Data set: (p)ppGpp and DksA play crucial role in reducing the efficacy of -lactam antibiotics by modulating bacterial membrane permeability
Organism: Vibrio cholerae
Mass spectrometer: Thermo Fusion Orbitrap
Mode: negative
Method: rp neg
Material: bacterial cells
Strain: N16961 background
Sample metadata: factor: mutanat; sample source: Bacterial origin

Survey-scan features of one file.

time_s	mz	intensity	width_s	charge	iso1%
115	194.8557	5.6e3	32	-	-
115	367.9067	5.2e3	53	-	-
115	326.9608	5.2e3	9	-	-
115	214.9285	5.2e3	7	-	-
115	204.9731	4.3e3	7	-	-
115	165.9291	4.1e3	74	-	-
115	511.7924	3.9e3	25	-	-
115	327.8773	3.5e3	14	-	-
116	90.9929	1.4e4	44	-	-
116	203.9366	1.0e4	166	-	-
116	424.8182	9.5e3	62	-	-
116	416.8468	8.5e3	18	-	-
116	208.9316	8.3e3	85	-	-
116	355.9141	6.5e3	7	-	-
116	322.9221	5.9e3	7	-	-
116	91.2349	5.9e3	42	-	-
116	595.6640	4.5e3	51	-	-
116	94.9249	3.5e3	14	-	-
118	257.9138	3.2e4	170	-	-
118	224.9214	2.3e4	165	1	25
118	207.9187	1.6e4	87	-	-
118	323.9004	1.0e4	83	-	-
118	117.0555	1.0e4	115	-	-
118	184.9159	8.1e3	50	-	-
118	492.8057	6.3e3	37	-	-
118	247.8926	4.6e3	30	-	-
118	171.1026	4.5e3	9	-	-
118	191.9318	4.3e3	16	-	-
118	195.8552	4.1e3	28	-	-
118	247.9238	2.7e3	21	-	-
120	245.8949	3.0e4	35	-	-
120	375.8781	1.3e4	62	-	-
120	164.9474	1.0e4	76	-	-
120	136.8628	8.1e3	14	-	-
120	209.9354	5.2e3	87	-	-
120	232.9446	5.2e3	42	-	-
120	155.0097	4.4e3	21	-	-
120	192.9589	4.1e3	27	-	-
120	159.8599	3.8e3	9	-	-
120	297.8619	3.8e3	16	-	-
